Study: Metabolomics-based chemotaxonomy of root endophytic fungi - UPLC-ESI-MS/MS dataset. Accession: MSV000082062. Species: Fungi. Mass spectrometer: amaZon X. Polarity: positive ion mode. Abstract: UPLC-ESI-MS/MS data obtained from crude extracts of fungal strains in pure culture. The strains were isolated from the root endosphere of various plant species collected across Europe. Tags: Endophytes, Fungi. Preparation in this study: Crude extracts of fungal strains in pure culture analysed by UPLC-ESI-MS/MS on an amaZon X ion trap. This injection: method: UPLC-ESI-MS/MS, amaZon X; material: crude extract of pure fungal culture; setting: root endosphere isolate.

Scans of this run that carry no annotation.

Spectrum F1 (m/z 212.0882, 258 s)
(123.0217 | 27) / (125.1152 | 36) / (127.1011 | 84) / (129.0966 | 62) / (133.1483 | 32) / (139.0047 | 102) / (140.0123 | 46) / (143.0782 | 24) / (147.0166 | 23) / (150.8343 | 21) / (151.1100 | 23) / (152.0317 | 271) / (154.0258 | 34) / (156.0243 | 53) / (163.9280 | 26) / (166.2089 | 27) / (167.0416 | 159) / (175.0532 | 27) / (179.0534 | 34) / (180.0287 | 999) / (184.0862 | 81) / (184.9313 | 79) / (185.1351 | 22) / (192.0530 | 83) / (193.0150 | 65) / (194.0073 | 45) / (195.0476 | 28) / (195.8964 | 19)

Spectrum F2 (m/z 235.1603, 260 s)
(113.0972 | 158) / (117.9603 | 55) / (119.0529 | 42) / (173.8030 | 45) / (174.2183 | 32) / (175.0460 | 76) / (175.8961 | 31) / (176.0974 | 43) / (185.9528 | 30) / (186.9770 | 68) / (187.9127 | 56) / (190.0228 | 102) / (190.9977 | 91) / (192.9581 | 999) / (194.0259 | 84) / (198.9953 | 29) / (203.0242 | 66) / (204.7926 | 61) / (205.0014 | 72) / (205.9634 | 51) / (206.8656 | 34) / (208.1277 | 30) / (215.0201 | 60) / (215.2175 | 46) / (215.9668 | 121) / (216.9242 | 167) / (217.1431 | 35) / (219.8427 | 32)

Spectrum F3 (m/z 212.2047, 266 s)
(107.0402 | 237) / (111.9747 | 234) / (119.0472 | 261) / (125.0526 | 193) / (137.8655 | 278) / (141.9706 | 596) / (146.0215 | 111) / (147.0597 | 789) / (149.1314 | 180) / (151.0772 | 528) / (156.0345 | 175) / (166.0935 | 262) / (166.9955 | 423) / (167.9657 | 270) / (174.1156 | 150) / (180.0177 | 579) / (181.0216 | 176) / (183.0713 | 344) / (184.0042 | 312) / (185.0045 | 228) / (192.0263 | 999) / (192.9823 | 745) / (194.0323 | 378)

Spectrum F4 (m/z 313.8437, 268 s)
(136.0365 | 503) / (137.0378 | 55) / (145.0153 | 92) / (152.0378 | 75) / (164.0079 | 35) / (174.9534 | 32) / (177.0013 | 166) / (177.9675 | 50) / (178.9361 | 55) / (187.9500 | 95) / (198.0355 | 37) / (198.9956 | 38) / (203.0259 | 29) / (232.9716 | 85) / (250.9887 | 359) / (251.9921 | 96) / (252.9964 | 41) / (267.0527 | 33) / (268.9841 | 999) / (270.0001 | 116) / (279.0517 | 34) / (283.0638 | 121) / (284.0641 | 33) / (284.9202 | 46) / (293.9364 | 112) / (294.9347 | 699) / (296.0109 | 233) / (296.9523 | 36)

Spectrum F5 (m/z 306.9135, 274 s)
(113.0884 | 86) / (114.0538 | 174) / (115.0582 | 112) / (131.0917 | 526) / (132.1048 | 35) / (144.9982 | 77) / (150.9978 | 27) / (157.0175 | 307) / (162.9403 | 250) / (164.0054 | 47) / (164.9998 | 23) / (176.9866 | 999) / (177.9992 | 74) / (216.9343 | 27) / (232.0089 | 29) / (233.0053 | 23) / (244.8291 | 41) / (244.9931 | 26) / (246.0216 | 20) / (248.0693 | 33) / (251.0218 | 22) / (258.9874 | 55) / (276.0059 | 20) / (276.8996 | 27) / (287.0505 | 224) / (287.9774 | 35) / (288.3019 | 20) / (289.0076 | 87)

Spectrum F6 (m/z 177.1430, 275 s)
(115.0220 | 838) / (132.0522 | 388) / (144.9537 | 999) / (158.1136 | 171) / (158.9276 | 497) / (167.8341 | 188)

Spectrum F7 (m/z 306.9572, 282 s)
(113.1268 | 91) / (131.0676 | 66) / (145.0400 | 109) / (147.0856 | 63) / (163.0079 | 200) / (176.9523 | 182) / (186.9890 | 82) / (192.9444 | 128) / (200.9370 | 79) / (202.9667 | 36) / (216.9263 | 57) / (219.0044 | 65) / (221.0058 | 41) / (243.0797 | 51) / (244.9509 | 94) / (246.1667 | 45) / (246.9683 | 999) / (247.9856 | 154) / (261.0105 | 876) / (262.0024 | 45) / (263.0485 | 50) / (269.9775 | 51) / (274.9944 | 56) / (276.8633 | 39) / (287.0222 | 211) / (288.0222 | 165) / (288.9885 | 427) / (289.9490 | 49)

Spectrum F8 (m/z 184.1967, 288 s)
(114.9804 | 131) / (124.9515 | 175) / (139.0649 | 729) / (141.8883 | 153) / (148.9900 | 94) / (156.9895 | 61) / (164.9909 | 181) / (165.9979 | 187) / (166.9973 | 999) / (167.1085 | 345)

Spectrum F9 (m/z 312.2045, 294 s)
(117.0565 | 11) / (145.0124 | 151) / (146.0432 | 17) / (176.0049 | 11) / (176.9828 | 999) / (178.0004 | 110) / (187.9805 | 28)

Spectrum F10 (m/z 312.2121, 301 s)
(114.9939 | 18) / (117.0054 | 27) / (121.0294 | 14) / (136.0186 | 18) / (137.0108 | 18) / (143.0001 | 30) / (145.0163 | 244) / (146.0024 | 13) / (159.9645 | 14) / (162.0161 | 20) / (176.0301 | 29) / (177.0007 | 999) / (177.9729 | 84) / (187.9626 | 100) / (192.0390 | 14) / (218.0253 | 24) / (235.0238 | 26) / (250.9729 | 27) / (264.9582 | 26) / (267.1058 | 13) / (268.9942 | 71) / (276.9469 | 13) / (280.9788 | 35) / (283.0385 | 12) / (292.1469 | 11) / (293.0787 | 28) / (294.0769 | 33) / (294.9592 | 107)

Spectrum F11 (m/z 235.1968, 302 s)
(150.8968 | 39) / (160.9279 | 15) / (163.0806 | 14) / (171.0199 | 12) / (172.0158 | 12) / (174.9628 | 19) / (187.1468 | 45) / (189.1156 | 47) / (189.9854 | 41) / (190.2451 | 54) / (190.9767 | 999) / (204.8767 | 42) / (205.9910 | 29) / (206.8962 | 15) / (208.0213 | 27) / (214.9818 | 21) / (215.2448 | 38) / (216.9306 | 180) / (220.9283 | 43)

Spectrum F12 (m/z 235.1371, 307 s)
(106.9855 | 63) / (147.1118 | 38) / (159.0190 | 33) / (159.8343 | 51) / (163.0983 | 94) / (165.0396 | 59) / (173.1140 | 64) / (175.0076 | 113) / (177.0557 | 482) / (182.0531 | 38) / (183.9591 | 31) / (187.0419 | 108) / (188.0375 | 45) / (189.0649 | 80) / (190.0151 | 35) / (190.9807 | 999) / (191.9594 | 45) / (199.0035 | 103) / (205.1571 | 62) / (205.9596 | 45) / (206.9955 | 37) / (213.1319 | 30) / (214.9638 | 158) / (215.1163 | 82) / (216.0444 | 135) / (217.0149 | 311) / (226.9907 | 39)

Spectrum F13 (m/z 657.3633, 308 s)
(187.9281 | 15) / (232.9593 | 13) / (311.9604 | 12) / (405.1248 | 13) / (433.0497 | 14) / (460.0974 | 23) / (461.0341 | 24) / (462.8063 | 13) / (485.9975 | 64) / (486.1203 | 21) / (487.0572 | 93) / (493.8342 | 12) / (503.1306 | 44) / (504.1092 | 72) / (516.0443 | 13) / (526.0203 | 31) / (568.9436 | 12) / (589.0730 | 13) / (598.0523 | 16) / (619.0240 | 17) / (621.0973 | 208) / (622.1177 | 92) / (623.1155 | 20) / (638.0073 | 53) / (638.5148 | 27) / (639.1207 | 999) / (640.1022 | 403) / (641.1979 | 97)

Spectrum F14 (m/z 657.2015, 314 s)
(310.0267 | 194) / (311.0727 | 31) / (312.0887 | 186) / (336.0336 | 40) / (428.1564 | 59) / (434.0106 | 30) / (445.1171 | 89) / (458.0703 | 45) / (460.0860 | 134) / (461.1250 | 38) / (486.0515 | 136) / (487.1303 | 149) / (493.1367 | 53) / (504.0794 | 86) / (607.1163 | 31) / (609.1016 | 38) / (620.0279 | 29) / (621.0936 | 548) / (622.0750 | 207) / (627.9831 | 43) / (637.1165 | 129) / (638.1334 | 196) / (639.1096 | 999) / (639.6661 | 53) / (640.0814 | 377) / (640.2529 | 116) / (641.1127 | 87) / (641.2957 | 59)

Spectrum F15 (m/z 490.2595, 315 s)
(205.0216 | 48) / (292.9957 | 22) / (313.0954 | 27) / (316.0595 | 23) / (320.9443 | 24) / (327.1138 | 30) / (328.1041 | 41) / (335.0623 | 39) / (335.9125 | 25) / (337.0079 | 29) / (338.0349 | 999) / (339.0799 | 153) / (398.0266 | 22) / (403.0731 | 28) / (416.1987 | 35) / (429.0380 | 41) / (435.9585 | 24) / (443.1420 | 52) / (444.0322 | 32) / (445.0780 | 35) / (453.1314 | 50) / (455.0580 | 30) / (458.1235 | 46) / (471.0365 | 145) / (471.7124 | 42) / (472.0592 | 591) / (473.0727 | 297) / (474.1228 | 54)

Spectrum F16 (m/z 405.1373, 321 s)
(243.9910 | 14) / (244.9345 | 15) / (263.0869 | 19) / (287.0247 | 11) / (305.8825 | 14) / (306.9459 | 37) / (310.0482 | 85) / (311.0626 | 22) / (324.0006 | 58) / (326.0484 | 24) / (345.1098 | 13) / (348.0395 | 161) / (349.0076 | 999) / (349.9879 | 149) / (350.9796 | 14) / (360.0524 | 15) / (360.9987 | 16) / (362.0845 | 166) / (363.0419 | 641) / (364.0256 | 108) / (365.0731 | 13) / (371.0392 | 14) / (385.0497 | 39) / (386.0843 | 29) / (387.0292 | 81) / (388.0299 | 28) / (389.1248 | 13)

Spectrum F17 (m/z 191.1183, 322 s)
(132.8638 | 227) / (147.0221 | 514) / (148.0532 | 312) / (162.9282 | 999) / (167.8395 | 799) / (171.0834 | 546)

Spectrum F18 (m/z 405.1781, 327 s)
(243.0476 | 51) / (243.9809 | 33) / (245.0609 | 53) / (249.1084 | 82) / (263.1072 | 458) / (264.0770 | 72) / (265.1311 | 112) / (266.0876 | 31) / (307.0108 | 35) / (309.9852 | 69) / (310.9663 | 28) / (324.0373 | 42) / (333.1373 | 64) / (334.9370 | 28) / (339.0385 | 45) / (348.0148 | 253) / (349.0179 | 999) / (349.9874 | 130) / (357.1664 | 34) / (362.0378 | 169) / (363.0397 | 856) / (364.0121 | 146) / (368.0025 | 49) / (370.0316 | 35) / (385.0876 | 212) / (386.0858 | 82) / (387.0544 | 213) / (388.1577 | 87)

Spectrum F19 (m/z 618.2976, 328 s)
(297.1201 | 11) / (297.9894 | 12) / (305.1087 | 11) / (323.0446 | 11) / (324.1706 | 11) / (357.0846 | 144) / (358.1004 | 64) / (364.0402 | 50) / (453.1367 | 33) / (454.0558 | 14) / (460.1359 | 44) / (461.1103 | 12) / (480.7036 | 20) / (481.1118 | 999) / (482.1134 | 260) / (483.0938 | 29) / (487.1284 | 20) / (488.0613 | 348) / (489.0676 | 113) / (490.0646 | 13) / (540.9796 | 11) / (557.9722 | 13) / (599.1426 | 12) / (600.1237 | 54) / (601.1111 | 20)

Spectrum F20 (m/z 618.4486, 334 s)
(297.0396 | 66) / (298.0674 | 86) / (299.0007 | 22) / (315.0215 | 46) / (322.9883 | 10) / (339.0060 | 10) / (357.0498 | 280) / (358.0839 | 115) / (364.0303 | 16) / (419.0760 | 10) / (453.1489 | 57) / (454.0449 | 11) / (455.1793 | 20) / (456.2971 | 11) / (460.1322 | 25) / (462.1458 | 14) / (479.0970 | 16) / (481.0939 | 999) / (482.0868 | 218) / (483.0801 | 33) / (488.0790 | 550) / (489.0717 | 195) / (489.9911 | 17) / (600.1846 | 13) / (602.0688 | 12)

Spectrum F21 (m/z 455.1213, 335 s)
(261.0486 | 12) / (287.0291 | 114) / (287.9742 | 24) / (288.9890 | 12) / (306.0807 | 18) / (306.9524 | 38) / (307.9975 | 14) / (314.9848 | 999) / (316.0055 | 217) / (316.9640 | 29) / (325.0161 | 14) / (332.9921 | 155) / (333.9601 | 42) / (337.1084 | 19) / (395.9670 | 12) / (417.9881 | 12) / (423.0762 | 11) / (435.1030 | 19) / (436.1334 | 44) / (436.9699 | 210) / (438.0131 | 67) / (438.9272 | 21) / (444.5218 | 13)

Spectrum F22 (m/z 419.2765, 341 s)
(247.0947 | 130) / (248.0884 | 30) / (258.0564 | 29) / (277.0326 | 29) / (291.9092 | 16) / (308.0798 | 35) / (319.0302 | 19) / (324.0473 | 42) / (325.0140 | 28) / (343.1327 | 23) / (361.1388 | 20) / (362.0473 | 789) / (363.0569 | 999) / (364.0549 | 216) / (364.9697 | 17) / (373.1356 | 32) / (386.0370 | 25) / (387.0238 | 24) / (388.0469 | 21) / (389.0703 | 22) / (390.0493 | 29) / (391.1225 | 17) / (399.0417 | 16) / (400.1284 | 59) / (401.0826 | 510) / (402.0695 | 166) / (402.1988 | 30) / (403.0912 | 178)

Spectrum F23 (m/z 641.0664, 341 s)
(460.1675 | 20) / (461.1597 | 19) / (486.0964 | 108) / (487.0939 | 56) / (488.0808 | 162) / (489.0840 | 71) / (504.1054 | 27) / (621.1070 | 28) / (622.1290 | 22) / (623.1253 | 999) / (624.0634 | 271)

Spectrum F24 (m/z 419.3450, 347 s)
(258.0066 | 29) / (306.9897 | 28) / (324.0375 | 60) / (325.0042 | 23) / (362.0349 | 189) / (363.0124 | 999) / (364.0143 | 216) / (365.0055 | 16) / (402.0670 | 17) / (403.0534 | 13)

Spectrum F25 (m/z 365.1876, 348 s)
(145.1670 | 11) / (147.0312 | 11) / (187.1676 | 15) / (189.1149 | 53) / (203.1065 | 11) / (205.0657 | 19) / (207.1697 | 21) / (221.0661 | 16) / (249.0393 | 23) / (275.1188 | 10) / (287.0924 | 21) / (293.1942 | 20) / (311.1556 | 85) / (312.1470 | 14) / (329.1613 | 579) / (330.1568 | 117) / (345.1656 | 36) / (346.1935 | 10) / (347.1116 | 999) / (348.1092 | 123)

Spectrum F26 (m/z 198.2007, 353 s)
(111.0901 | 90) / (113.0217 | 99) / (125.0715 | 104) / (126.0368 | 43) / (126.9276 | 82) / (130.0219 | 39) / (133.0827 | 46) / (134.9628 | 64) / (139.0473 | 226) / (141.8746 | 122) / (142.0232 | 108) / (153.0398 | 999) / (156.0209 | 46) / (162.9583 | 16) / (171.1778 | 173) / (179.9952 | 328) / (180.9992 | 660)

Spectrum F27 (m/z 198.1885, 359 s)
(111.0846 | 35) / (125.0267 | 120) / (125.8657 | 19) / (126.9669 | 14) / (127.1172 | 17) / (128.1494 | 31) / (129.9277 | 26) / (135.0147 | 35) / (137.9778 | 113) / (139.0173 | 284) / (141.9802 | 96) / (145.9281 | 14) / (151.9279 | 29) / (152.1259 | 11) / (153.0484 | 999) / (156.0597 | 101) / (162.9746 | 34) / (170.0747 | 47) / (171.0721 | 75) / (178.9581 | 13) / (179.8392 | 62) / (180.0294 | 163) / (180.9621 | 267)

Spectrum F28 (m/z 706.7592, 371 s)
(367.3035 | 35) / (380.2780 | 67) / (381.2008 | 16) / (398.2881 | 415) / (399.2712 | 87) / (419.1790 | 11) / (465.1154 | 15) / (560.2874 | 999) / (561.2852 | 361) / (562.3041 | 106) / (563.2740 | 22) / (645.1533 | 14)

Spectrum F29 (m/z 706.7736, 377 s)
(230.9281 | 16) / (303.0701 | 11) / (337.0605 | 11) / (367.2924 | 13) / (380.3099 | 70) / (381.0044 | 26) / (381.1882 | 15) / (382.0563 | 19) / (382.9447 | 21) / (383.1064 | 12) / (398.2924 | 397) / (399.3265 | 98) / (440.2045 | 16) / (448.1112 | 13) / (510.0219 | 12) / (517.9279 | 12) / (560.2775 | 999) / (561.3114 | 462) / (562.3331 | 70) / (566.8969 | 13) / (619.2957 | 14) / (671.2069 | 18) / (671.9913 | 12) / (673.0281 | 30) / (687.1014 | 49) / (687.9409 | 22) / (689.1357 | 32) / (689.9488 | 13)

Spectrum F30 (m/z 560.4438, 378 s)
(324.9183 | 322) / (346.1079 | 136) / (363.1346 | 192) / (380.2401 | 241) / (397.1519 | 137) / (398.2892 | 999) / (399.2331 | 421) / (419.0716 | 116) / (427.0320 | 102) / (448.0025 | 272) / (468.1389 | 112) / (470.9769 | 194) / (480.9994 | 105) / (496.9123 | 218) / (498.9818 | 172) / (501.0571 | 134) / (513.1342 | 171) / (514.1545 | 122) / (514.9681 | 320) / (527.0473 | 143) / (528.0835 | 102) / (529.0583 | 111) / (540.8478 | 109) / (541.1750 | 173) / (542.1658 | 318) / (543.0687 | 744) / (543.9481 | 254) / (544.2568 | 129)
